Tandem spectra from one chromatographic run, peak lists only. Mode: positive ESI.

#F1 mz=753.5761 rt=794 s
<peaks>
#1 Peak: 753.5818 / 100
#2 Peak: 221.0842 / 26
#3 Peak: 149.1338 / 21
#4 Peak: 413.2678 / 16
#5 Peak: 603.5294 / 15
#6 Peak: 627.5361 / 15
#7 Peak: 147.1157 / 13
#8 Peak: 494.3466 / 12
#9 Peak: 750.4951 / 12
#10 Peak: 155.0343 / 11
#11 Peak: 672.4968 / 11
#12 Peak: 184.0742 / 10
#13 Peak: 209.0798 / 10
#14 Peak: 331.2020 / 9
#15 Peak: 156.0354 / 9
#16 Peak: 381.3620 / 9
#17 Peak: 245.2296 / 9
#18 Peak: 277.1547 / 9
#19 Peak: 535.3900 / 9
#20 Peak: 577.5267 / 8
#21 Peak: 353.2158 / 8
#22 Peak: 278.1441 / 8
#23 Peak: 561.4247 / 8
#24 Peak: 371.2446 / 7
#25 Peak: 549.3990 / 7
#26 Peak: 439.3636 / 7
#27 Peak: 615.5729 / 7
#28 Peak: 684.4997 / 7
#29 Peak: 161.1329 / 7
#30 Peak: 313.2860 / 7
#31 Peak: 358.2246 / 7
#32 Peak: 631.5431 / 7
#33 Peak: 750.6770 / 7
#34 Peak: 187.1515 / 7
#35 Peak: 340.2906 / 7
#36 Peak: 357.2033 / 7
</peaks>

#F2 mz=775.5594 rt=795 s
<peaks>
#1 Peak: 775.5652 / 100
#2 Peak: 184.0741 / 30
#3 Peak: 771.5216 / 8
#4 Peak: 773.5690 / 7
#5 Peak: 325.2165 / 5
#6 Peak: 101.0963 / 4
#7 Peak: 380.7548 / 4
#8 Peak: 772.9418 / 4
#9 Peak: 193.1424 / 4
#10 Peak: 248.0630 / 4
#11 Peak: 117.0915 / 4
#12 Peak: 302.2094 / 4
#13 Peak: 679.4604 / 4
#14 Peak: 183.0719 / 4
#15 Peak: 195.0031 / 4
#16 Peak: 467.3213 / 4
#17 Peak: 482.2397 / 4
#18 Peak: 563.3795 / 4
#19 Peak: 164.0070 / 3
#20 Peak: 317.8842 / 3
#21 Peak: 772.5510 / 3
#22 Peak: 247.0645 / 3
#23 Peak: 323.9062 / 3
#24 Peak: 699.4813 / 3
#25 Peak: 771.6216 / 3
#26 Peak: 286.8644 / 3
#27 Peak: 291.2266 / 3
#28 Peak: 248.1686 / 3
#29 Peak: 289.7085 / 3
#30 Peak: 496.3376 / 3
#31 Peak: 771.5740 / 3
#32 Peak: 353.2663 / 3
#33 Peak: 454.4529 / 3
#34 Peak: 457.2595 / 3
#35 Peak: 298.0804 / 3
#36 Peak: 612.9174 / 3
</peaks>

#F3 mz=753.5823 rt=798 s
<peaks>
#1 Peak: 753.5791 / 100
#2 Peak: 209.0809 / 28
#3 Peak: 627.5282 / 27
#4 Peak: 195.0684 / 25
#5 Peak: 439.2925 / 18
#6 Peak: 277.1544 / 18
#7 Peak: 751.4688 / 16
#8 Peak: 95.0853 / 16
#9 Peak: 453.2962 / 15
#10 Peak: 187.1082 / 14
#11 Peak: 578.5323 / 14
#12 Peak: 121.1042 / 14
#13 Peak: 293.2115 / 14
#14 Peak: 575.4144 / 13
#15 Peak: 750.4992 / 13
#16 Peak: 329.2103 / 13
#17 Peak: 441.3025 / 13
#18 Peak: 339.2797 / 13
#19 Peak: 175.1503 / 13
#20 Peak: 155.0121 / 12
#21 Peak: 193.0576 / 11
#22 Peak: 102.0744 / 11
#23 Peak: 187.0763 / 11
#24 Peak: 413.2690 / 11
#25 Peak: 628.5469 / 11
#26 Peak: 177.1782 / 10
#27 Peak: 563.4237 / 10
#28 Peak: 631.4874 / 10
#29 Peak: 351.1601 / 10
#30 Peak: 751.5477 / 10
#31 Peak: 751.6002 / 10
#32 Peak: 164.0131 / 10
#33 Peak: 166.0802 / 10
#34 Peak: 346.2232 / 10
#35 Peak: 392.0742 / 10
#36 Peak: 304.1523 / 9
</peaks>

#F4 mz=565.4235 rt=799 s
<peaks>
#1 Peak: 565.4221 / 100
#2 Peak: 544.5103 / 36
#3 Peak: 264.2712 / 33
#4 Peak: 330.2560 / 22
#5 Peak: 258.1606 / 17
#6 Peak: 545.5139 / 14
#7 Peak: 173.0964 / 14
#8 Peak: 282.2818 / 12
#9 Peak: 265.2734 / 7
#10 Peak: 331.2569 / 5
#11 Peak: 405.3751 / 5
#12 Peak: 252.2750 / 4
#13 Peak: 547.5150 / 4
#14 Peak: 546.5112 / 4
#15 Peak: 191.1070 / 3
#16 Peak: 562.4937 / 3
#17 Peak: 259.1648 / 3
#18 Peak: 526.4979 / 3
#19 Peak: 243.1392 / 3
#20 Peak: 300.2901 / 3
#21 Peak: 550.5347 / 3
#22 Peak: 310.3132 / 3
#23 Peak: 563.4464 / 3
#24 Peak: 95.0828 / 2
#25 Peak: 562.4434 / 2
#26 Peak: 423.3815 / 2
#27 Peak: 273.1814 / 2
#28 Peak: 529.5054 / 2
#29 Peak: 262.2563 / 2
#30 Peak: 174.0975 / 2
#31 Peak: 266.2563 / 2
#32 Peak: 121.1035 / 2
#33 Peak: 311.3195 / 2
#34 Peak: 544.4559 / 2
#35 Peak: 216.2663 / 1
#36 Peak: 527.5016 / 1
</peaks>

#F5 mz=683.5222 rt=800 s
<peaks>
#1 Peak: 683.5246 / 100
#2 Peak: 680.4939 / 18
#3 Peak: 681.5041 / 15
#4 Peak: 255.2851 / 4
#5 Peak: 331.2631 / 4
#6 Peak: 679.5378 / 4
#7 Peak: 240.1700 / 3
#8 Peak: 275.9289 / 3
#9 Peak: 383.2691 / 3
#10 Peak: 338.2219 / 3
#11 Peak: 380.2323 / 3
#12 Peak: 511.4620 / 3
#13 Peak: 106.0687 / 3
#14 Peak: 250.2538 / 3
#15 Peak: 137.0196 / 2
#16 Peak: 253.2756 / 2
#17 Peak: 376.2681 / 2
#18 Peak: 377.2621 / 2
#19 Peak: 379.1060 / 2
#20 Peak: 95.0845 / 2
#21 Peak: 119.0859 / 2
#22 Peak: 149.1333 / 2
#23 Peak: 356.2875 / 2
#24 Peak: 680.7217 / 2
#25 Peak: 241.1064 / 2
#26 Peak: 365.3251 / 2
#27 Peak: 679.4556 / 2
#28 Peak: 135.0804 / 2
#29 Peak: 188.1403 / 2
#30 Peak: 236.1367 / 2
#31 Peak: 299.2617 / 2
#32 Peak: 621.4914 / 2
#33 Peak: 639.2173 / 2
#34 Peak: 300.3163 / 2
#35 Peak: 377.2253 / 2
#36 Peak: 502.4826 / 2
</peaks>

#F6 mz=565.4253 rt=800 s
<peaks>
#1 Peak: 565.4229 / 100
#2 Peak: 264.2708 / 28
#3 Peak: 258.1611 / 19
#4 Peak: 544.5098 / 18
#5 Peak: 330.2539 / 16
#6 Peak: 173.0966 / 15
#7 Peak: 331.2594 / 6
#8 Peak: 282.2824 / 5
#9 Peak: 545.5119 / 4
#10 Peak: 265.2760 / 4
#11 Peak: 310.3154 / 4
#12 Peak: 546.5149 / 3
#13 Peak: 563.4153 / 3
#14 Peak: 550.5206 / 3
#15 Peak: 257.1562 / 3
#16 Peak: 405.3708 / 2
#17 Peak: 562.4958 / 2
#18 Peak: 174.1022 / 2
#19 Peak: 547.5193 / 2
#20 Peak: 259.1644 / 2
#21 Peak: 562.4376 / 2
#22 Peak: 563.4565 / 2
#23 Peak: 311.3205 / 2
#24 Peak: 527.4998 / 2
#25 Peak: 276.1699 / 2
#26 Peak: 300.2896 / 2
#27 Peak: 551.5388 / 2
#28 Peak: 252.2683 / 2
#29 Peak: 328.3318 / 2
#30 Peak: 243.1394 / 2
#31 Peak: 135.1181 / 1
#32 Peak: 563.3782 / 1
#33 Peak: 545.4496 / 1
#34 Peak: 260.1680 / 1
#35 Peak: 387.3635 / 1
#36 Peak: 221.2067 / 1
</peaks>

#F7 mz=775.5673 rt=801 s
<peaks>
#1 Peak: 775.5632 / 100
#2 Peak: 184.0734 / 19
#3 Peak: 772.6223 / 5
#4 Peak: 195.0098 / 5
#5 Peak: 313.2009 / 5
#6 Peak: 649.5101 / 5
#7 Peak: 771.5386 / 5
#8 Peak: 409.2712 / 4
#9 Peak: 363.9147 / 4
#10 Peak: 447.2972 / 4
#11 Peak: 185.0772 / 4
#12 Peak: 265.2829 / 4
#13 Peak: 467.7921 / 4
#14 Peak: 496.3329 / 4
#15 Peak: 772.5731 / 4
#16 Peak: 525.8506 / 3
#17 Peak: 563.3705 / 3
#18 Peak: 438.2939 / 3
#19 Peak: 287.2759 / 3
#20 Peak: 468.8152 / 3
#21 Peak: 670.9453 / 3
#22 Peak: 145.1044 / 3
#23 Peak: 669.9501 / 3
#24 Peak: 773.6110 / 3
#25 Peak: 86.0580 / 3
#26 Peak: 331.7329 / 3
#27 Peak: 633.4548 / 3
#28 Peak: 266.1703 / 3
#29 Peak: 192.1941 / 3
#30 Peak: 622.4472 / 3
#31 Peak: 344.9010 / 2
#32 Peak: 441.2995 / 2
#33 Peak: 526.3505 / 2
#34 Peak: 613.3056 / 2
#35 Peak: 773.5847 / 2
#36 Peak: 771.6113 / 2
</peaks>

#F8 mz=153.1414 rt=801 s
<peaks>
#1 Peak: 153.1413 / 100
#2 Peak: 125.1082 / 6
#3 Peak: 111.0576 / 5
#4 Peak: 137.1018 / 5
</peaks>

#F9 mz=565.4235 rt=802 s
<peaks>
#1 Peak: 565.4236 / 100
#2 Peak: 264.2694 / 17
#3 Peak: 544.5117 / 17
#4 Peak: 330.2530 / 12
#5 Peak: 258.1608 / 11
#6 Peak: 282.2803 / 10
#7 Peak: 545.5098 / 7
#8 Peak: 173.0954 / 6
#9 Peak: 310.3091 / 6
#10 Peak: 331.2603 / 6
#11 Peak: 259.1708 / 4
#12 Peak: 252.2664 / 3
#13 Peak: 405.3755 / 3
#14 Peak: 526.4979 / 3
#15 Peak: 265.2727 / 3
#16 Peak: 191.1054 / 3
#17 Peak: 280.2626 / 2
#18 Peak: 283.2841 / 2
#19 Peak: 547.5010 / 2
#20 Peak: 546.5114 / 2
#21 Peak: 327.3358 / 2
#22 Peak: 243.1370 / 2
#23 Peak: 548.5101 / 2
#24 Peak: 423.3753 / 2
#25 Peak: 312.3304 / 2
#26 Peak: 562.5651 / 2
#27 Peak: 562.4755 / 1
#28 Peak: 563.5024 / 1
#29 Peak: 97.0664 / 1
#30 Peak: 508.3385 / 1
#31 Peak: 121.1007 / 1
#32 Peak: 563.4645 / 1
#33 Peak: 527.5052 / 1
#34 Peak: 550.5180 / 1
#35 Peak: 424.3700 / 1
#36 Peak: 234.1573 / 1
</peaks>

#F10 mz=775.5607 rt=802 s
<peaks>
#1 Peak: 775.5606 / 100
#2 Peak: 184.0750 / 14
#3 Peak: 583.4000 / 7
#4 Peak: 325.2235 / 5
#5 Peak: 773.5417 / 4
#6 Peak: 773.5825 / 4
#7 Peak: 306.2115 / 4
#8 Peak: 409.2638 / 4
#9 Peak: 772.5354 / 4
#10 Peak: 363.9139 / 3
#11 Peak: 467.3021 / 3
#12 Peak: 233.1738 / 3
#13 Peak: 186.1255 / 3
#14 Peak: 344.9080 / 3
#15 Peak: 297.1061 / 3
#16 Peak: 195.0083 / 3
#17 Peak: 429.2716 / 3
#18 Peak: 555.3769 / 3
#19 Peak: 496.3328 / 3
#20 Peak: 657.5045 / 3
#21 Peak: 653.5319 / 2
#22 Peak: 773.7057 / 2
#23 Peak: 739.2816 / 2
#24 Peak: 622.4469 / 2
#25 Peak: 160.0498 / 2
#26 Peak: 421.9515 / 2
#27 Peak: 317.7236 / 2
#28 Peak: 351.2355 / 2
#29 Peak: 384.2761 / 2
#30 Peak: 426.9738 / 2
#31 Peak: 469.4879 / 2
#32 Peak: 583.8891 / 2
#33 Peak: 773.9281 / 2
#34 Peak: 339.2126 / 2
#35 Peak: 525.3529 / 2
#36 Peak: 525.8680 / 2
</peaks>

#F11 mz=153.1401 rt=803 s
<peaks>
#1 Peak: 153.1409 / 100
#2 Peak: 135.0907 / 8
</peaks>

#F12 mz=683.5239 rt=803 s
<peaks>
#1 Peak: 683.5222 / 100
#2 Peak: 680.4880 / 11
#3 Peak: 681.4991 / 10
#4 Peak: 79.0527 / 2
#5 Peak: 121.1032 / 2
#6 Peak: 666.6457 / 2
#7 Peak: 547.4746 / 2
#8 Peak: 227.1813 / 2
#9 Peak: 264.2672 / 2
#10 Peak: 650.5996 / 2
#11 Peak: 361.2893 / 2
#12 Peak: 209.1638 / 2
#13 Peak: 243.2080 / 2
#14 Peak: 359.3066 / 2
#15 Peak: 91.0608 / 2
#16 Peak: 148.0064 / 2
#17 Peak: 266.1815 / 2
#18 Peak: 370.3971 / 2
#19 Peak: 391.3870 / 2
#20 Peak: 461.4059 / 2
#21 Peak: 553.3646 / 2
#22 Peak: 133.0638 / 2
#23 Peak: 289.2519 / 2
#24 Peak: 616.4709 / 2
#25 Peak: 639.4765 / 2
#26 Peak: 474.3821 / 2
#27 Peak: 568.5057 / 2
#28 Peak: 609.4927 / 2
#29 Peak: 285.1833 / 1
#30 Peak: 325.2072 / 1
#31 Peak: 358.2538 / 1
#32 Peak: 376.2769 / 1
#33 Peak: 390.4211 / 1
#34 Peak: 438.7909 / 1
#35 Peak: 561.4062 / 1
#36 Peak: 625.4058 / 1
</peaks>

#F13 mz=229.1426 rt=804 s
<peaks>
#1 Peak: 229.1444 / 100
#2 Peak: 104.0057 / 7
#3 Peak: 90.9680 / 6
#4 Peak: 181.9516 / 5
#5 Peak: 186.9808 / 5
#6 Peak: 186.1225 / 5
#7 Peak: 187.9805 / 4
</peaks>

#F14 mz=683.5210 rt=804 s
<peaks>
#1 Peak: 683.5223 / 100
#2 Peak: 681.4947 / 15
#3 Peak: 680.4960 / 10
#4 Peak: 681.5478 / 6
#5 Peak: 263.1595 / 4
#6 Peak: 681.4203 / 4
#7 Peak: 358.2406 / 4
#8 Peak: 680.5661 / 3
#9 Peak: 243.2210 / 3
#10 Peak: 300.2657 / 3
#11 Peak: 481.9667 / 3
#12 Peak: 179.0403 / 2
#13 Peak: 664.6760 / 2
#14 Peak: 160.0390 / 2
#15 Peak: 585.4475 / 2
#16 Peak: 247.1613 / 2
#17 Peak: 682.0175 / 2
#18 Peak: 663.6612 / 2
#19 Peak: 137.1352 / 2
#20 Peak: 311.3153 / 2
#21 Peak: 339.2686 / 2
#22 Peak: 376.2540 / 2
#23 Peak: 384.3774 / 2
#24 Peak: 519.4729 / 2
#25 Peak: 681.0015 / 2
#26 Peak: 150.1375 / 2
#27 Peak: 277.0792 / 2
#28 Peak: 377.3768 / 2
#29 Peak: 519.0342 / 2
#30 Peak: 190.1698 / 2
#31 Peak: 418.3094 / 2
#32 Peak: 440.3417 / 2
#33 Peak: 529.4858 / 2
#34 Peak: 533.4892 / 2
#35 Peak: 268.1423 / 2
#36 Peak: 624.4360 / 2
</peaks>

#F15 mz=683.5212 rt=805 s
<peaks>
#1 Peak: 683.5204 / 100
#2 Peak: 681.4907 / 11
#3 Peak: 681.5500 / 9
#4 Peak: 680.4982 / 8
#5 Peak: 680.5468 / 5
#6 Peak: 195.0796 / 3
#7 Peak: 649.5787 / 3
#8 Peak: 142.1008 / 3
#9 Peak: 364.8638 / 3
#10 Peak: 569.3030 / 2
#11 Peak: 95.0857 / 2
#12 Peak: 118.0908 / 2
#13 Peak: 191.1809 / 2
#14 Peak: 525.3464 / 2
#15 Peak: 223.1360 / 2
#16 Peak: 264.1615 / 2
#17 Peak: 680.1631 / 2
#18 Peak: 423.3391 / 2
#19 Peak: 663.6606 / 2
#20 Peak: 681.6694 / 2
#21 Peak: 307.3059 / 2
#22 Peak: 310.3139 / 2
#23 Peak: 275.1635 / 2
#24 Peak: 344.8271 / 2
#25 Peak: 608.4040 / 2
#26 Peak: 152.1541 / 2
#27 Peak: 341.1895 / 2
#28 Peak: 384.3802 / 2
#29 Peak: 680.7073 / 2
#30 Peak: 109.1033 / 2
#31 Peak: 313.2539 / 2
#32 Peak: 410.3866 / 2
#33 Peak: 562.3853 / 2
#34 Peak: 579.7114 / 2
#35 Peak: 678.0830 / 2
#36 Peak: 678.1522 / 2
</peaks>

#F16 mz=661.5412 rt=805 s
<peaks>
#1 Peak: 661.5389 / 100
#2 Peak: 659.5153 / 55
#3 Peak: 523.4645 / 13
#4 Peak: 658.5126 / 12
#5 Peak: 358.2438 / 9
#6 Peak: 658.5693 / 8
#7 Peak: 233.2406 / 8
#8 Peak: 571.4815 / 6
#9 Peak: 299.2697 / 6
#10 Peak: 375.4550 / 6
#11 Peak: 482.3636 / 6
#12 Peak: 541.4611 / 6
#13 Peak: 552.5027 / 6
#14 Peak: 352.2506 / 6
#15 Peak: 568.3631 / 6
#16 Peak: 659.4114 / 6
#17 Peak: 79.0632 / 5
#18 Peak: 121.1033 / 5
#19 Peak: 233.1678 / 5
#20 Peak: 553.5201 / 5
#21 Peak: 591.3312 / 5
#22 Peak: 173.1394 / 5
#23 Peak: 561.4506 / 5
#24 Peak: 121.0858 / 5
#25 Peak: 409.2455 / 5
#26 Peak: 449.3934 / 5
#27 Peak: 311.2948 / 4
#28 Peak: 348.3497 / 4
#29 Peak: 637.2563 / 4
#30 Peak: 643.2021 / 4
#31 Peak: 163.1267 / 4
#32 Peak: 462.4376 / 4
#33 Peak: 519.3976 / 4
#34 Peak: 600.5182 / 4
#35 Peak: 298.3048 / 4
#36 Peak: 490.4210 / 4
</peaks>

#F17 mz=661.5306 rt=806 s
<peaks>
#1 Peak: 661.5355 / 100
#2 Peak: 659.5419 / 62
#3 Peak: 658.5098 / 24
#4 Peak: 619.4208 / 15
#5 Peak: 519.4183 / 9
#6 Peak: 358.2415 / 8
#7 Peak: 569.5013 / 7
#8 Peak: 137.1302 / 7
#9 Peak: 658.6254 / 6
#10 Peak: 209.0350 / 6
#11 Peak: 658.5870 / 6
#12 Peak: 327.2508 / 6
#13 Peak: 147.1160 / 6
#14 Peak: 523.4426 / 6
#15 Peak: 587.4933 / 6
#16 Peak: 379.3223 / 5
#17 Peak: 360.2620 / 5
#18 Peak: 541.5163 / 5
#19 Peak: 418.3627 / 5
#20 Peak: 160.9240 / 5
#21 Peak: 353.2390 / 5
#22 Peak: 134.0945 / 5
#23 Peak: 337.2929 / 5
#24 Peak: 432.2451 / 5
#25 Peak: 101.0758 / 5
#26 Peak: 164.1464 / 5
#27 Peak: 173.1349 / 5
#28 Peak: 490.2477 / 5
#29 Peak: 586.5469 / 5
#30 Peak: 588.5015 / 4
#31 Peak: 205.0141 / 4
#32 Peak: 600.4937 / 4
#33 Peak: 622.4410 / 4
#34 Peak: 357.2608 / 4
#35 Peak: 596.4547 / 4
#36 Peak: 623.5967 / 4
</peaks>

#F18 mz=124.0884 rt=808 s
<peaks>
#1 Peak: 124.0883 / 100
#2 Peak: 81.0332 / 1
</peaks>

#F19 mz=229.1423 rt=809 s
<peaks>
#1 Peak: 229.1434 / 100
#2 Peak: 160.1335 / 8
#3 Peak: 160.0770 / 7
#4 Peak: 183.9594 / 6
#5 Peak: 186.9533 / 6
#6 Peak: 142.9913 / 6
#7 Peak: 190.0931 / 6
#8 Peak: 201.1102 / 5
#9 Peak: 186.9843 / 5
#10 Peak: 163.9614 / 3
#11 Peak: 204.9880 / 3
</peaks>

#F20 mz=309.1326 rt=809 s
<peaks>
#1 Peak: 309.1322 / 100
#2 Peak: 307.1653 / 24
#3 Peak: 307.1876 / 23
#4 Peak: 186.0487 / 16
#5 Peak: 245.2164 / 12
#6 Peak: 270.2444 / 12
#7 Peak: 92.9832 / 12
#8 Peak: 247.2415 / 12
#9 Peak: 137.1312 / 12
#10 Peak: 249.2280 / 12
#11 Peak: 307.2186 / 12
#12 Peak: 270.0131 / 10
#13 Peak: 199.1679 / 6
</peaks>

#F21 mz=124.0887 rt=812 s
<peaks>
#1 Peak: 124.0884 / 100
#2 Peak: 107.0636 / 2
#3 Peak: 83.0616 / 2
</peaks>

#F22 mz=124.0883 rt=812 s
<peaks>
#1 Peak: 124.0886 / 100
#2 Peak: 96.0448 / 1
#3 Peak: 83.0621 / 1
</peaks>

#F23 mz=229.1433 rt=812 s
<peaks>
#1 Peak: 229.1470 / 100
#2 Peak: 186.9861 / 15
#3 Peak: 149.0730 / 11
#4 Peak: 173.1091 / 8
#5 Peak: 163.9715 / 5
</peaks>

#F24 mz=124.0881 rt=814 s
<peaks>
#1 Peak: 124.0885 / 100
#2 Peak: 83.0592 / 2
#3 Peak: 92.9407 / 2
#4 Peak: 122.0457 / 1
#5 Peak: 78.0340 / 1
</peaks>

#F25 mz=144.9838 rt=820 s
<peaks>
#1 Peak: 121.9672 / 100
#2 Peak: 144.9842 / 69
#3 Peak: 123.9641 / 20
#4 Peak: 104.0457 / 9
#5 Peak: 102.0671 / 8
#6 Peak: 103.9575 / 5
#7 Peak: 131.9565 / 5
#8 Peak: 130.0331 / 4
</peaks>

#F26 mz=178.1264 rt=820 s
<peaks>
#1 Peak: 178.1263 / 100
#2 Peak: 120.0839 / 8
#3 Peak: 119.0512 / 7
#4 Peak: 150.0741 / 7
#5 Peak: 121.0885 / 7
#6 Peak: 137.1078 / 5
</peaks>

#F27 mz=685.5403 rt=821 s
<peaks>
#1 Peak: 685.5358 / 100
#2 Peak: 683.5247 / 17
#3 Peak: 106.0669 / 6
#4 Peak: 101.0726 / 6
#5 Peak: 282.2764 / 5
#6 Peak: 666.6396 / 5
#7 Peak: 310.3177 / 5
#8 Peak: 667.6392 / 5
#9 Peak: 300.2913 / 4
#10 Peak: 366.3832 / 4
#11 Peak: 682.6334 / 4
#12 Peak: 326.2650 / 4
#13 Peak: 293.1994 / 4
#14 Peak: 127.0719 / 4
#15 Peak: 263.1682 / 4
#16 Peak: 249.1258 / 3
#17 Peak: 675.3505 / 3
#18 Peak: 96.0902 / 3
#19 Peak: 137.0194 / 3
#20 Peak: 358.2584 / 3
#21 Peak: 646.6102 / 3
#22 Peak: 670.4285 / 3
#23 Peak: 622.5406 / 3
#24 Peak: 283.6917 / 3
#25 Peak: 641.3544 / 3
#26 Peak: 569.4990 / 3
#27 Peak: 319.2418 / 3
#28 Peak: 425.2707 / 3
#29 Peak: 446.3678 / 3
#30 Peak: 568.5027 / 3
#31 Peak: 671.7758 / 3
#32 Peak: 314.1607 / 3
#33 Peak: 445.3642 / 3
#34 Peak: 190.1739 / 2
#35 Peak: 266.2697 / 2
#36 Peak: 307.9637 / 2
</peaks>

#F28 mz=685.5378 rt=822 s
<peaks>
#1 Peak: 685.5414 / 100
#2 Peak: 683.5170 / 14
#3 Peak: 263.1676 / 12
#4 Peak: 101.0709 / 8
#5 Peak: 666.6484 / 6
#6 Peak: 106.0659 / 5
#7 Peak: 667.6431 / 4
#8 Peak: 264.2704 / 3
#9 Peak: 300.2927 / 3
#10 Peak: 618.6142 / 3
#11 Peak: 384.3859 / 3
#12 Peak: 282.2787 / 3
#13 Peak: 252.2701 / 3
#14 Peak: 369.3554 / 3
#15 Peak: 283.2773 / 2
#16 Peak: 298.2758 / 2
#17 Peak: 682.6565 / 2
#18 Peak: 574.4507 / 2
#19 Peak: 648.6204 / 2
#20 Peak: 169.0551 / 2
#21 Peak: 356.1890 / 2
#22 Peak: 629.1078 / 2
#23 Peak: 668.6944 / 2
#24 Peak: 682.5454 / 2
#25 Peak: 266.2610 / 2
#26 Peak: 334.3020 / 2
#27 Peak: 390.1081 / 2
#28 Peak: 627.4475 / 2
#29 Peak: 655.8275 / 2
#30 Peak: 147.1206 / 2
#31 Peak: 187.1470 / 2
#32 Peak: 547.5500 / 2
#33 Peak: 650.5790 / 2
#34 Peak: 665.6172 / 2
#35 Peak: 683.6339 / 2
#36 Peak: 467.3133 / 2
</peaks>

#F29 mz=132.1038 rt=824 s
<peaks>
#1 Peak: 132.1041 / 100
#2 Peak: 86.0964 / 85
#3 Peak: 111.0213 / 8
#4 Peak: 121.9679 / 5
#5 Peak: 87.0998 / 3
</peaks>

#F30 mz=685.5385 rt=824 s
<peaks>
#1 Peak: 685.5401 / 100
#2 Peak: 683.5220 / 17
#3 Peak: 101.0717 / 12
#4 Peak: 282.2838 / 6
#5 Peak: 666.6470 / 5
#6 Peak: 683.4653 / 3
#7 Peak: 379.2863 / 3
#8 Peak: 611.5143 / 3
#9 Peak: 280.2805 / 3
#10 Peak: 566.5759 / 2
#11 Peak: 355.0843 / 2
#12 Peak: 513.2701 / 2
#13 Peak: 586.4541 / 2
#14 Peak: 382.8846 / 2
#15 Peak: 664.6268 / 2
#16 Peak: 380.2521 / 2
#17 Peak: 448.2905 / 2
#18 Peak: 546.4310 / 2
#19 Peak: 682.4990 / 2
#20 Peak: 263.1554 / 2
#21 Peak: 666.5714 / 2
#22 Peak: 573.5159 / 2
#23 Peak: 582.2797 / 2
#24 Peak: 602.4036 / 2
#25 Peak: 266.2890 / 2
#26 Peak: 278.2925 / 2
#27 Peak: 331.2143 / 2
#28 Peak: 643.4272 / 2
#29 Peak: 233.1772 / 2
#30 Peak: 376.2545 / 2
#31 Peak: 443.4729 / 2
#32 Peak: 445.3781 / 2
#33 Peak: 682.4588 / 2
#34 Peak: 682.5724 / 2
#35 Peak: 123.1199 / 2
#36 Peak: 544.5041 / 2
</peaks>

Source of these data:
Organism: Mus musculus
Instrument: maXis
Preparation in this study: Extracts of mouse samples analysed by LC-MS on a maXis qTOF; extraction solvent blanks included.
Run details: genotype: Cd8a knockout; model: MUP-uPA
Project: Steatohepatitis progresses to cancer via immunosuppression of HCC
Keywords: HCC, NAFLD, NASH
